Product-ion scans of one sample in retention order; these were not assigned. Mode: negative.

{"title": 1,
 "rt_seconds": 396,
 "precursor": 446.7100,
 "mzs": [138.942, 140.939, 172.842, 304.764, 331.130],
 "intensities": [97.3, 100.0, 52.0, 65.3, 53.3]}

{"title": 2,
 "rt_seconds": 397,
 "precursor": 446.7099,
 "mzs": [140.938, 278.188],
 "intensities": [100.0, 40.0]}

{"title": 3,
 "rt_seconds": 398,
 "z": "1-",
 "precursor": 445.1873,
 "mzs": [126.905, 138.941],
 "intensities": [67.2, 100.0]}

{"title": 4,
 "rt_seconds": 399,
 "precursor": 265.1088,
 "mzs": [265.146],
 "intensities": [100.0]}

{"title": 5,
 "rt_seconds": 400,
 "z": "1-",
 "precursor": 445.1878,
 "mzs": [119.052, 126.906, 277.190],
 "intensities": [54.4, 100.0, 61.8]}

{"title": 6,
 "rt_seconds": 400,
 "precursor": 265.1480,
 "mzs": [265.149],
 "intensities": [100.0]}

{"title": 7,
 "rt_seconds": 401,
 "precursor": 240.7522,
 "mzs": [240.751, 241.215],
 "intensities": [95.7, 100.0]}

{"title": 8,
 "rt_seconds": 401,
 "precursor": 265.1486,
 "mzs": [205.158, 265.148],
 "intensities": [33.9, 100.0]}

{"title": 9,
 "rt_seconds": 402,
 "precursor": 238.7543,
 "mzs": [152.968, 238.758],
 "intensities": [90.5, 100.0]}

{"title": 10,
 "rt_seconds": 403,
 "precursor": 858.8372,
 "mzs": [126.905],
 "intensities": [100.0]}

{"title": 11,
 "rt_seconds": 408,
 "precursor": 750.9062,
 "mzs": [126.905, 288.781],
 "intensities": [100.0, 5.9]}

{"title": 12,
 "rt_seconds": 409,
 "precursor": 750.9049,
 "mzs": [116.929, 126.905, 288.779],
 "intensities": [2.2, 100.0, 5.0]}

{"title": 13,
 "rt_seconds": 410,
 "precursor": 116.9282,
 "mzs": [100.924],
 "intensities": [100.0]}

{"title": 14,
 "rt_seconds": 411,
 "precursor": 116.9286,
 "mzs": [116.928],
 "intensities": [100.0]}

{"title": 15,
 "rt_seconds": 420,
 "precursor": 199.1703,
 "mzs": [199.173],
 "intensities": [100.0]}

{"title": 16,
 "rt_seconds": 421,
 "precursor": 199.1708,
 "mzs": [199.171],
 "intensities": [100.0]}

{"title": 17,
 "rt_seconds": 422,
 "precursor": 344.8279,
 "mzs": [126.905, 344.830],
 "intensities": [87.4, 100.0]}

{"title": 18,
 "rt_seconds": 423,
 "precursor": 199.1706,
 "mzs": [199.173],
 "intensities": [100.0]}

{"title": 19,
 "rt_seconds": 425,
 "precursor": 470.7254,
 "mzs": [126.906, 470.724],
 "intensities": [100.0, 68.7]}

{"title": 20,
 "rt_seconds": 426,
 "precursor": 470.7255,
 "mzs": [126.905, 470.724],
 "intensities": [100.0, 67.2]}

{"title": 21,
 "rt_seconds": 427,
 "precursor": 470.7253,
 "mzs": [126.905, 470.725],
 "intensities": [100.0, 79.1]}

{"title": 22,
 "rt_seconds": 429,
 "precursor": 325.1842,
 "mzs": [325.185],
 "intensities": [100.0]}

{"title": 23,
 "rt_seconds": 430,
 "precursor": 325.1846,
 "mzs": [325.186],
 "intensities": [100.0]}

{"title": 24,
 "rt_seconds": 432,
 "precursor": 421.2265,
 "mzs": [126.906, 421.225],
 "intensities": [93.8, 100.0]}

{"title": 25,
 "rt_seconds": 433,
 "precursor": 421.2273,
 "mzs": [126.908, 421.227],
 "intensities": [31.0, 100.0]}

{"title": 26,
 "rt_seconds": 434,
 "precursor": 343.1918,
 "mzs": [343.191],
 "intensities": [100.0]}

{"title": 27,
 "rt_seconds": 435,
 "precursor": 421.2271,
 "mzs": [291.092, 421.226],
 "intensities": [76.8, 100.0]}

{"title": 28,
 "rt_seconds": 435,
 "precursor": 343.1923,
 "mzs": [261.062, 343.190],
 "intensities": [18.6, 100.0]}

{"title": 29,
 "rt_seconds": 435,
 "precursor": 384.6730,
 "mzs": [151.115],
 "intensities": [100.0]}

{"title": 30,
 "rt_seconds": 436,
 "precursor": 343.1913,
 "mzs": [343.193],
 "intensities": [100.0]}

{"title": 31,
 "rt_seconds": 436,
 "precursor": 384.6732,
 "mzs": [367.145],
 "intensities": [100.0]}

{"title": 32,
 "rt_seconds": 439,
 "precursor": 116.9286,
 "mzs": [116.929],
 "intensities": [100.0]}

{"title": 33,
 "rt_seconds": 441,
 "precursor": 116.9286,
 "mzs": [116.928],
 "intensities": [100.0]}

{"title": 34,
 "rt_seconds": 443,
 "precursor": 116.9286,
 "mzs": [116.928],
 "intensities": [100.0]}

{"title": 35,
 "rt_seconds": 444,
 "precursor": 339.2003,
 "mzs": [126.904, 339.199],
 "intensities": [20.1, 100.0]}

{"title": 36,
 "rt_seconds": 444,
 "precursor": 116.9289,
 "mzs": [100.927, 116.928],
 "intensities": [29.4, 100.0]}

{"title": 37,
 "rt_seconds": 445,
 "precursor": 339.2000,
 "mzs": [339.202],
 "intensities": [100.0]}

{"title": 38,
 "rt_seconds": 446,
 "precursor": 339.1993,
 "mzs": [339.199],
 "intensities": [100.0]}

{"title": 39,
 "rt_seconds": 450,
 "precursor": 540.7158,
 "mzs": [126.904],
 "intensities": [100.0]}

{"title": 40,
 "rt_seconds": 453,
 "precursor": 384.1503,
 "mzs": [284.099, 285.095, 365.155, 365.165, 384.150],
 "intensities": [100.0, 10.0, 9.3, 7.1, 28.2]}

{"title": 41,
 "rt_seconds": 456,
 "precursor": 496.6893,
 "mzs": [276.835],
 "intensities": [100.0]}

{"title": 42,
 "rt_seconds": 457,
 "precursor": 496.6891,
 "mzs": [126.904],
 "intensities": [100.0]}

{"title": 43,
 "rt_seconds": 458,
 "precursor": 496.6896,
 "mzs": [126.905],
 "intensities": [100.0]}

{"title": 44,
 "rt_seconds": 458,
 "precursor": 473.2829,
 "mzs": [116.928, 126.905, 473.286],
 "intensities": [10.2, 27.0, 100.0]}

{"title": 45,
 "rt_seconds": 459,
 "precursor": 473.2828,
 "mzs": [126.903, 282.254, 473.282],
 "intensities": [22.6, 19.5, 100.0]}

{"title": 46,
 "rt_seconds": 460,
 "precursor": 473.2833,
 "mzs": [108.996, 126.907, 473.282],
 "intensities": [22.9, 22.9, 100.0]}

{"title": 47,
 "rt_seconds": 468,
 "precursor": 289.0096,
 "mzs": [126.905, 207.943, 211.172],
 "intensities": [100.0, 21.4, 23.7]}

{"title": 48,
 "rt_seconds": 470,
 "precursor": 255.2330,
 "mzs": [255.234],
 "intensities": [100.0]}

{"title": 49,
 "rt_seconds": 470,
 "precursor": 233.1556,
 "mzs": [211.557, 233.156],
 "intensities": [8.8, 100.0]}

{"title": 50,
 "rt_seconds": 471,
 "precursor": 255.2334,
 "mzs": [255.234],
 "intensities": [100.0]}

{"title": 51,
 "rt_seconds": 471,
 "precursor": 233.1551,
 "mzs": [233.155],
 "intensities": [100.0]}

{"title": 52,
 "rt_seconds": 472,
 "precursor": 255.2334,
 "mzs": [255.233],
 "intensities": [100.0]}

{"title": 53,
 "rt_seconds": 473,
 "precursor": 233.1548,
 "mzs": [233.155],
 "intensities": [100.0]}

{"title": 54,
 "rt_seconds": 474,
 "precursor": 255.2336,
 "mzs": [255.234],
 "intensities": [100.0]}

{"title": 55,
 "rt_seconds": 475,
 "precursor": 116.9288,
 "mzs": [100.925, 116.929],
 "intensities": [100.0, 68.6]}

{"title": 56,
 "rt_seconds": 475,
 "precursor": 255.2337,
 "mzs": [255.234],
 "intensities": [100.0]}

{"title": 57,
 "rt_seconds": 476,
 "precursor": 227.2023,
 "mzs": [122.968, 227.202],
 "intensities": [24.8, 100.0]}

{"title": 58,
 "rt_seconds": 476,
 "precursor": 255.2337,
 "mzs": [255.233],
 "intensities": [100.0]}

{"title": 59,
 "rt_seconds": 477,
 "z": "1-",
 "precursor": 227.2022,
 "mzs": [227.202],
 "intensities": [100.0]}

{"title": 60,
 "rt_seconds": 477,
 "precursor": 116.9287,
 "mzs": [116.930],
 "intensities": [100.0]}

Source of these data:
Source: Asparagopsis taxiformis
Instrument: Bruker timsTOF
Study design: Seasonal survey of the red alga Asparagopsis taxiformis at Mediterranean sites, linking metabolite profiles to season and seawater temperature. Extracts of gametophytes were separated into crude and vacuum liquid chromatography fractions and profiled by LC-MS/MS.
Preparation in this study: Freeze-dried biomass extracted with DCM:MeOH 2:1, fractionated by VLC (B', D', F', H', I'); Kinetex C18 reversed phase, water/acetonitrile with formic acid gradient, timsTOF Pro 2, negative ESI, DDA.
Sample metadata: time: Winter; material: gametophyte thalli; sampling year: 2023; temp: 17
Study: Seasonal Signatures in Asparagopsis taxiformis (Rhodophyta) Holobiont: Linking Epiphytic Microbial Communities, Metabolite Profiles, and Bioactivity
